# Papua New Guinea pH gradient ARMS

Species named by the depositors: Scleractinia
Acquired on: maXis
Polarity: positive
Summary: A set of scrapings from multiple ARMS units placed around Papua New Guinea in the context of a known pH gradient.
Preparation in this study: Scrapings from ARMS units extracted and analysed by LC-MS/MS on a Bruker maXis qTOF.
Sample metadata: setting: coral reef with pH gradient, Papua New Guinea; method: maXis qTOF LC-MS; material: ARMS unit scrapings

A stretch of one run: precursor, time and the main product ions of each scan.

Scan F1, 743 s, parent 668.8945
<productMz>150.181 159.020 227.029 229.027 245.047 284.966 295.037 309.376 337.039 363.056 364.063 373.084 421.033 431.061 432.064 434.295 461.288 465.389 467.035 499.069 500.069 541.582 557.056 560.072 561.066 567.093 568.115 601.298 609.644 614.450 633.268 635.096 665.750 665.810 666.778 666.830</productMz>
<intensity>8 17 100 6 7 7 6 7 5 29 8 6 6 48 10 6 6 8 6 14 6 6 6 6 8 18 9 5 7 5 7 18 10 7 13 5</intensity>

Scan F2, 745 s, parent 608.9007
<productMz>106.986 130.030 133.032 135.048 139.162 159.019 200.123 200.154 201.021 202.131 216.127 227.033 266.053 266.192 267.054 268.213 269.025 271.075 295.045 333.281 335.225 337.047 338.048 339.249 363.055 380.071 404.388 413.282 431.065 448.051 499.093 568.643 583.054 590.785 606.731 606.913</productMz>
<intensity>13 11 10 15 15 15 43 13 100 11 10 37 27 9 13 19 25 11 12 10 16 19 15 9 10 9 11 9 25 13 14 9 11 12 20 9</intensity>

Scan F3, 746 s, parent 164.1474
<productMz>63.041 91.070 93.087 106.086 107.090 116.132 120.100 121.107 122.070 134.116 135.126 136.131 137.160 138.119 146.121 147.103 148.133 149.146 150.141</productMz>
<intensity>10 11 8 9 7 11 34 9 7 100 75 12 7 8 10 13 31 9 10</intensity>

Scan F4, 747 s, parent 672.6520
<productMz>150.158 158.987 190.962 198.005 200.985 226.988 227.995 265.012 266.003 267.099 279.244 294.987 311.085 315.330 333.995 341.357 362.985 364.994 402.000 415.387 426.005 430.976 472.989 498.970 500.052 502.975 510.391 605.608 606.646 607.621 607.655 614.539 630.549 651.756 670.542 670.703</productMz>
<intensity>17 26 12 18 16 100 15 14 65 17 15 18 12 13 23 17 21 15 15 13 12 33 12 13 13 12 12 21 16 14 13 13 12 13 13 14</intensity>

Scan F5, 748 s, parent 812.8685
<productMz>67.033 135.131 150.151 151.145 173.110 226.991 243.969 265.178 335.027 362.995 363.992 381.374 402.011 409.225 422.956 447.986 470.013 475.028 476.066 538.005 540.984 606.030 607.006 608.971 611.787 634.527 635.000 642.968 673.678 673.761 673.970 674.742 704.814 719.046 720.029 744.980</productMz>
<intensity>12 10 100 15 11 27 9 12 12 34 12 10 16 13 13 20 11 10 11 19 14 10 15 11 15 11 14 11 11 12 10 10 12 11 11 10</intensity>

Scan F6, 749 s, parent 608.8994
<productMz>91.004 130.033 145.006 159.013 165.185 171.170 198.038 200.127 201.017 202.022 202.115 203.024 217.001 227.028 228.028 243.001 250.259 266.057 266.209 267.064 269.056 284.352 312.018 337.050 362.328 363.052 363.276 379.041 380.052 404.360 433.295 448.049 494.510 543.500 552.633 608.903</productMz>
<intensity>8 14 12 20 13 11 9 18 100 12 10 12 10 76 11 9 9 21 11 11 16 10 11 10 8 8 11 9 10 10 11 9 8 14 9 8</intensity>

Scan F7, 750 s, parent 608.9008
<productMz>130.025 135.045 147.168 149.189 159.016 198.039 200.126 201.018 227.026 227.051 230.999 239.194 240.047 243.014 244.027 258.015 266.048 267.055 268.061 271.068 282.288 299.013 327.335 337.037 338.034 363.045 379.032 380.037 403.364 448.054 503.046 518.126 566.629 590.793 592.764 606.895</productMz>
<intensity>14 46 12 15 17 17 23 100 36 19 15 18 10 30 10 15 31 14 16 15 16 18 11 32 14 20 12 14 11 11 14 11 15 12 11 16</intensity>

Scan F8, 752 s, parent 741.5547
<productMz>130.035 159.021 194.127 201.020 227.028 228.037 229.036 233.179 243.008 243.293 265.055 266.050 267.049 269.040 295.030 295.112 337.042 363.055 373.399 380.044 402.081 405.053 405.177 406.051 437.012 447.060 455.509 470.083 491.051 496.518 499.082 499.095 538.056 567.083 672.858 673.830</productMz>
<intensity>30 43 39 84 78 27 42 33 39 38 28 100 30 33 64 35 30 70 30 32 48 55 28 28 33 45 27 39 27 31 28 41 27 34 41 46</intensity>

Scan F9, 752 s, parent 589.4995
<productMz>116.094 126.962 135.095 159.016 160.014 198.032 201.017 206.233 227.032 229.035 266.063 275.275 277.300 299.023 311.371 313.380 318.979 321.080 334.369 337.040 337.116 354.003 401.332 405.045 437.120 455.309 462.473 463.492 477.076 499.530 512.168 519.619 571.667 587.658 587.735 589.503</productMz>
<intensity>48 24 33 100 67 58 78 31 96 46 37 43 52 45 39 99 51 52 39 72 19 50 32 55 39 35 51 28 31 42 20 41 34 19 56 36</intensity>

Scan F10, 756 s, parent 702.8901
<productMz>130.067 159.015 160.015 201.032 226.980 227.027 228.039 229.032 295.039 312.267 353.217 363.045 364.053 391.330 431.062 468.515 485.531 487.502 499.074 567.096 571.695 635.085</productMz>
<intensity>3 15 2 3 3 100 7 4 12 3 2 34 4 2 11 3 3 2 5 4 2 3</intensity>

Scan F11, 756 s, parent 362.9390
<productMz>91.008 150.179 159.016 161.030 161.144 227.029 230.138 240.132 242.130 344.376</productMz>
<intensity>15 10 100 9 7 12 24 8 10 7</intensity>

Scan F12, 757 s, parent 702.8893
<productMz>91.009 159.016 202.946 203.241 218.992 227.029 228.031 229.041 295.038 297.049 299.077 309.118 363.052 364.052 431.065 431.518 432.090 475.038 499.078 567.079 631.802</productMz>
<intensity>4 10 2 3 2 100 3 3 15 3 2 2 33 5 18 2 3 3 2 6 4</intensity>

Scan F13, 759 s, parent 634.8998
<productMz>159.018 160.023 227.028 228.032 268.068 295.038 363.051 431.063 499.079 578.122 631.817 632.808</productMz>
<intensity>25 3 100 4 2 8 11 6 2 2 3 3</intensity>

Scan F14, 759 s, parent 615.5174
<productMz>91.007 145.149 159.014 201.022 205.107 216.999 225.153 226.969 227.029 243.008 244.027 266.050 274.976 279.337 295.254 303.329 335.363 337.048 337.398 347.128 363.057 393.437 465.369 469.259 476.435 481.244 509.610 533.217 547.691 606.734 609.625</productMz>
<intensity>88 43 87 40 76 63 41 72 56 91 59 65 84 74 94 93 54 51 74 100 66 82 51 44 57 35 24 68 68 40 24</intensity>

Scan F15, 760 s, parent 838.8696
<productMz>119.124 159.018 172.165 175.182 214.243 227.029 228.032 269.012 295.039 296.042 296.083 353.215 363.052 363.103 364.062 365.057 431.063 431.131 432.060 434.850 443.447 474.076 499.077 500.081 501.079 541.070 567.083 568.078 569.097 571.068 635.099 636.102 703.755 771.121 771.941 836.976</productMz>
<intensity>4 7 3 4 4 50 6 3 13 3 3 3 41 4 9 5 100 3 10 3 4 3 25 6 4 5 15 3 3 4 6 3 3 3 3 4</intensity>

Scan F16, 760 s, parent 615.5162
<productMz>74.052 120.134 191.095 201.025 209.123 227.026 229.035 243.294 247.113 277.229 303.329 309.231 313.371 335.370 337.400 337.974 355.013 359.366 360.385 388.083 392.062 418.217 423.030 435.028 455.006 465.022 481.573 549.987 558.911 576.511 596.511 600.817 611.013 611.461 613.560 613.885</productMz>
<intensity>14 40 36 37 32 21 27 26 23 24 100 23 44 29 32 16 21 27 29 23 25 18 29 24 30 23 52 14 22 37 21 14 14 17 18 13</intensity>

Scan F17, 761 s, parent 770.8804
<productMz>124.162 159.020 160.020 223.041 227.029 228.035 229.047 240.048 251.052 295.040 297.050 297.091 338.315 357.365 363.054 363.131 363.161 364.060 365.037 366.366 428.044 431.064 432.074 433.058 443.141 457.277 469.527 473.071 499.078 513.289 567.088 684.743 703.118 704.862 724.688 768.741</productMz>
<intensity>4 9 2 2 100 5 3 2 2 10 4 3 2 3 52 3 3 9 3 2 3 39 2 4 2 3 3 2 6 2 2 2 4 2 3 3</intensity>

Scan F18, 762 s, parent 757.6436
<productMz>130.032 159.012 159.947 203.173 227.027 265.290 266.050 337.040 346.251 347.315 353.022 353.174 363.053 402.093 405.058 419.065 421.045 424.358 431.061 472.089 473.056 501.078 503.072 538.130 541.070 561.045 567.087 584.088 609.082 614.260 677.103 686.861 689.873 691.736 691.819 755.895</productMz>
<intensity>33 36 26 30 100 25 47 53 25 25 52 27 70 36 60 29 33 33 32 25 53 25 28 42 30 24 35 27 44 24 28 31 26 35 32 30</intensity>

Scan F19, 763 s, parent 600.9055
<productMz>121.144 159.019 176.943 190.994 227.029 228.034 230.006 230.254 235.167 243.049 267.053 295.050 296.028 297.101 298.148 337.034 363.054 364.053 364.250 367.052 368.307 380.055 407.085 421.035 431.062 438.027 463.294 463.388 465.391 499.082 557.716 563.584 565.107 567.092 568.092 589.488</productMz>
<intensity>9 24 8 8 100 9 6 6 10 8 5 13 8 11 7 8 37 6 7 5 8 9 7 9 59 9 5 5 8 22 9 8 7 15 8 6</intensity>

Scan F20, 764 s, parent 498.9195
<productMz>91.010 158.921 159.018 160.022 161.031 161.069 167.815 173.140 174.118 227.029 227.098 228.030 229.049 231.013 235.142 245.051 248.042 268.081 295.036 299.018 300.013 327.286 417.362 430.402 435.035 495.713</productMz>
<intensity>7 2 100 11 4 4 3 3 5 67 3 8 4 6 3 4 3 4 4 3 3 3 2 3 3 2</intensity>

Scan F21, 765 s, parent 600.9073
<productMz>91.009 149.145 150.150 159.018 168.207 201.018 218.998 227.028 229.034 281.320 295.043 335.296 337.052 363.052 364.059 365.059 397.050 405.055 420.311 431.061 432.068 433.078 461.473 463.310 499.078 501.059 501.095 503.048 533.368 534.242 558.722 564.581 564.628 567.082 593.063 599.080</productMz>
<intensity>10 7 8 23 7 8 7 100 8 6 46 7 5 34 6 7 5 8 7 26 7 7 6 7 21 6 5 6 8 7 6 10 6 13 7 8</intensity>

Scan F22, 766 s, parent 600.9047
<productMz>159.019 201.014 227.026 228.035 229.031 231.018 244.024 266.064 295.035 299.221 327.008 328.976 343.315 347.380 363.048 364.058 395.018 398.209 431.059 432.057 447.061 452.846 462.196 463.288 464.355 465.385 467.053 499.077 500.068 502.918 506.729 567.089 574.041 575.253 576.954 597.740</productMz>
<intensity>17 10 100 21 10 8 10 8 11 6 8 12 13 6 24 11 10 9 56 12 6 7 7 8 9 9 7 10 11 10 9 10 12 12 7 12</intensity>

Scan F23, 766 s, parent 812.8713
<productMz>135.147 150.176 151.177 201.016 224.231 227.034 229.040 243.004 243.023 244.017 337.044 361.065 363.050 379.037 402.074 405.048 417.386 431.064 473.054 473.097 530.269 538.098 540.864 541.077 543.064 543.191 606.105 607.112 609.095 610.067 649.860 662.208 785.239 809.843 809.931 810.866</productMz>
<intensity>15 100 16 12 14 35 18 13 18 14 21 13 38 13 13 12 12 24 17 16 13 27 20 14 13 15 22 13 17 16 12 12 12 13 13 14</intensity>

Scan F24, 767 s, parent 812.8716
<productMz>150.177 151.188 159.022 227.028 243.005 311.025 337.034 363.048 379.049 402.075 405.055 407.128 431.070 431.120 437.346 471.097 473.061 473.117 499.075 529.422 538.126 539.104 541.075 543.150 596.563 606.105 609.075 610.612 611.085 674.838 677.100 742.904 746.913 785.133 810.891 811.005</productMz>
<intensity>100 13 20 41 14 15 13 26 20 15 13 13 32 16 14 14 17 13 12 12 25 12 24 16 16 13 17 13 12 16 29 16 12 13 20 14</intensity>

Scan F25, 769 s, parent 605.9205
<productMz>130.031 159.018 201.018 202.130 216.062 222.027 227.026 228.032 229.040 232.135 242.996 265.905 266.050 267.054 268.216 295.052 311.042 327.345 328.347 334.072 337.043 363.048 363.137 365.066 402.079 405.062 406.378 431.067 444.082 475.041 515.102 541.693 546.992 547.551 573.369 603.672</productMz>
<intensity>48 10 100 9 11 12 66 9 8 8 14 16 54 25 15 14 16 16 13 11 13 8 13 10 14 12 9 12 9 14 9 17 11 10 13 10</intensity>

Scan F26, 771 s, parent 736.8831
<productMz>159.020 193.137 227.029 228.027 266.049 295.036 353.043 363.051 365.060 366.392 423.105 431.065 447.038 449.094 462.048 466.379 477.301 499.072 500.089 501.065 505.280 567.087 601.363 621.658 635.098 636.083 656.675 665.740 666.780 668.744 668.835 670.842 671.850 703.102 703.115 720.118</productMz>
<intensity>33 19 100 13 14 40 22 60 12 17 12 50 12 15 12 14 17 31 17 13 17 53 12 16 41 16 18 17 12 14 13 12 15 12 22 14</intensity>

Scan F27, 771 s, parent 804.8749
<productMz>159.019 159.041 227.028 235.212 266.043 284.293 295.034 363.054 364.056 431.063 432.074 436.441 499.080 501.065 506.359 523.795 531.074 567.103 568.087 635.084 638.309 653.277 666.397 666.813 667.590 667.748 670.854 703.098 704.116 707.096 733.852 748.048 771.120 772.128 774.135 802.861</productMz>
<intensity>45 21 100 15 14 15 16 76 14 49 14 21 31 14 19 14 22 32 15 23 15 14 18 14 16 13 22 35 17 15 15 15 20 15 16 18</intensity>

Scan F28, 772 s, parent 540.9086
<productMz>119.052 121.140 130.029 135.049 135.164 147.168 159.025 161.188 171.171 176.018 179.057 185.190 187.219 197.197 198.040 201.021 212.218 213.231 220.246 225.236 227.019 227.039 243.293 244.031 266.047 267.053 293.264 307.036 363.043 375.412 442.504 444.201 459.510 471.384 500.508 539.386</productMz>
<intensity>23 14 17 23 13 15 23 15 17 23 14 16 20 15 20 100 13 12 15 17 30 21 13 11 30 18 11 13 11 12 12 14 14 12 13 12</intensity>

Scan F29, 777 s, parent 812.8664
<productMz>130.032 135.150 150.178 151.170 152.183 159.018 227.031 243.010 266.052 299.234 337.047 363.048 402.078 405.055 407.092 431.056 432.083 433.065 470.087 473.072 475.110 499.084 499.189 541.057 543.080 606.123 609.093 609.101 610.059 611.110 677.115 678.105 679.141 703.120 704.889 717.768</productMz>
<intensity>13 12 100 12 14 13 47 12 17 13 11 22 13 32 11 17 13 13 13 28 11 19 14 17 11 27 14 14 12 15 13 12 14 15 11 11</intensity>

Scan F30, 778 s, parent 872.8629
<productMz>159.015 214.185 216.982 227.028 228.024 229.019 241.171 295.044 363.047 364.055 373.216 431.061 499.085 520.342 538.118 567.095 578.021 601.079 606.126 635.103 674.870 703.097 703.122 704.138 706.803 735.819 737.073 737.429 742.110 771.134 801.933 803.946 814.098 870.020 870.795 870.873</productMz>
<intensity>24 15 12 100 16 13 13 23 34 10 17 47 16 11 11 15 13 10 10 15 10 15 12 12 15 11 11 11 14 15 11 10 11 10 11 10</intensity>
